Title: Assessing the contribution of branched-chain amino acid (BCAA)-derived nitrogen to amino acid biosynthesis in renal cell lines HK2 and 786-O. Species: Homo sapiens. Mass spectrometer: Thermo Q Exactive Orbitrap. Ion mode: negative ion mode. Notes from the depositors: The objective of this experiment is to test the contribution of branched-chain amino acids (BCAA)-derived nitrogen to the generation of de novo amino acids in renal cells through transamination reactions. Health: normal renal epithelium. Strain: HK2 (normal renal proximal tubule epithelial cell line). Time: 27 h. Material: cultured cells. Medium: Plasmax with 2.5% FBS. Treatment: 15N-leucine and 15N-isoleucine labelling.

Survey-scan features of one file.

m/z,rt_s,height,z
237.124,388,3.8e6,-
135.029,390,2.3e6,1
273.100,390,1.1e6,1
208.934,394,2.8e7,1
92.928,394,7.0e6,-
286.911,394,6.8e6,-
98.966,394,6.0e6,-
209.933,394,2.9e6,1
288.908,394,2.7e6,-
172.957,394,2.1e6,-
287.910,394,9.6e5,1
336.897,395,1.3e6,1
312.907,396,2.9e6,1
96.922,396,9.5e5,-
92.928,398,7.3e6,-
94.925,398,5.3e6,-
134.894,398,2.4e6,-
314.904,400,1.3e6,-
115.076,400,1.1e6,-
246.056,401,9.3e5,-
252.941,405,1.2e6,-
330.918,406,3.2e6,1
258.920,406,1.0e6,-
114.056,409,8.8e5,-
283.029,411,8.5e5,1
98.966,414,6.6e6,-
96.969,415,1.6e7,-
198.953,423,1.7e6,-
117.019,429,1.3e6,1
96.969,430,1.9e7,1
92.928,432,6.7e6,-
196.074,432,6.4e6,1
94.925,432,5.1e6,-
146.082,432,4.5e6,1
157.036,433,1.9e6,1
286.911,434,7.4e6,-
134.894,434,3.1e6,-
288.908,434,3.0e6,-
209.933,434,2.7e6,1
232.924,434,2.7e6,-
180.066,434,2.3e6,-
287.910,434,1.1e6,1
208.934,436,2.7e7,1
287.051,436,2.1e7,1
215.032,436,7.2e6,1
111.020,436,4.2e6,1
288.048,436,3.9e6,1
93.034,436,1.6e6,-
87.045,437,9.9e5,-
134.894,438,3.6e6,-
135.029,438,2.1e6,1
130.957,438,9.5e5,-
136.862,439,2.1e6,-
101.060,441,1.3e6,-
143.107,443,1.0e6,-
91.022,446,1.1e6,-
169.833,448,5.6e6,-
167.836,448,4.1e6,-
171.831,448,2.6e6,-
115.076,448,1.6e6,-
157.123,448,1.2e6,-
87.045,450,1.2e6,-
100.985,452,1.0e6,-
167.020,454,1.0e7,1
143.107,455,1.1e6,-
123.902,457,1.1e6,-
157.123,460,1.2e6,-
123.902,463,1.4e6,-
217.048,465,8.3e6,1
102.056,469,1.6e6,-
123.902,469,1.4e6,-
94.980,470,5.9e6,-
181.071,470,5.1e6,1
100.985,471,1.2e6,-
100.985,478,1.2e6,-
101.060,479,1.3e6,1
94.980,481,6.2e6,-
157.123,485,1.2e6,-
245.042,487,5.0e6,1
123.902,490,1.9e6,-
169.833,497,1.4e6,-
100.985,499,1.3e6,-
123.902,502,1.9e6,-
94.980,507,6.7e6,-
195.050,508,8.6e6,1
100.985,512,1.3e6,-
166.054,517,1.8e6,-
91.022,524,1.2e6,-
123.902,526,1.8e6,-
259.090,528,2.3e6,1
100.985,528,1.3e6,-
143.107,529,1.1e6,-
298.113,530,8.7e6,1
292.015,530,3.3e6,-
119.054,530,1.2e6,1
118.051,531,2.8e7,1
265.047,533,1.3e6,1
119.054,533,1.2e6,1
208.984,535,9.3e5,-
93.034,536,2.2e6,-
91.022,536,1.2e6,1
157.123,538,1.1e6,-
271.003,539,4.3e6,1
87.045,539,1.1e6,-
124.007,542,7.4e7,1
297.971,542,2.8e6,-
249.021,542,1.4e6,1
304.070,545,2.4e6,1
375.949,545,1.1e6,1
100.985,547,1.3e6,-
87.045,548,1.2e6,-
215.032,549,5.7e6,1
132.867,549,2.0e6,-
208.934,549,1.6e6,-
134.864,549,1.2e6,-
96.969,549,9.4e5,-
123.902,550,1.9e6,-
101.060,554,1.4e6,-
87.045,554,1.1e6,-
88.040,555,3.6e6,-
100.985,557,1.3e6,-
123.902,558,1.9e6,-
232.924,558,1.3e6,-
130.050,559,3.6e6,1
154.947,563,1.5e6,-
94.980,564,1.1e7,-
237.124,566,2.9e6,1
334.125,566,1.1e6,1
88.040,567,2.2e7,1
155.065,568,1.9e6,1
89.037,568,1.7e6,1
130.062,569,8.2e6,1
152.043,569,1.3e6,1
283.113,571,2.3e6,1
154.061,572,3.0e7,-
143.107,572,1.1e6,1
115.076,573,1.5e6,-
387.164,573,1.4e6,1
101.060,573,1.4e6,-
87.045,573,1.1e6,-
307.113,573,1.1e6,1
121.029,573,8.9e5,-
288.119,574,1.6e6,1
256.095,575,1.9e6,1
91.022,575,1.2e6,-
318.095,577,1.3e7,1
171.006,577,8.3e6,1
197.021,578,1.4e6,1
239.139,582,8.7e5,-
94.980,583,8.8e6,-
123.902,583,1.8e6,-
94.980,591,8.3e6,-
154.947,594,1.5e6,-
100.985,602,1.5e6,-
145.061,604,1.4e7,1
146.058,604,1.1e6,1
131.046,608,6.9e6,1
91.022,612,1.2e6,-
100.985,613,1.6e6,-
87.045,613,1.1e6,-
116.928,618,9.3e5,-
172.957,621,8.3e6,1
194.905,621,1.8e6,-
154.947,621,1.7e6,-
123.902,622,2.2e6,-
232.924,622,1.9e6,-
132.867,622,1.6e6,-
134.864,622,9.4e5,-
208.934,622,9.1e5,-
173.957,622,8.6e5,1
104.035,625,4.0e6,1
161.045,625,2.0e6,1
147.042,625,1.6e6,-
278.000,625,1.4e6,-
91.022,625,1.2e6,1
218.066,627,3.2e6,1
103.053,628,1.1e6,-
309.068,630,1.6e6,-
115.076,630,1.5e6,-
129.032,630,1.4e6,-
306.075,631,2.3e8,1
613.159,631,2.8e6,1
635.141,631,1.1e6,1
307.072,632,4.1e7,-
328.057,632,3.7e6,-
152.534,632,2.2e6,-
272.088,632,1.9e6,1
146.038,632,1.3e6,-
146.045,635,2.7e8,-
147.042,636,6.5e7,1
188.056,636,1.1e7,1
189.053,636,2.3e6,-
128.035,637,2.4e7,1
102.056,637,2.3e7,1
103.053,637,5.4e6,1
146.039,637,2.3e6,-
148.049,637,2.2e6,1
231.061,637,2.0e6,-
123.902,637,1.6e6,-
146.064,637,1.4e6,-
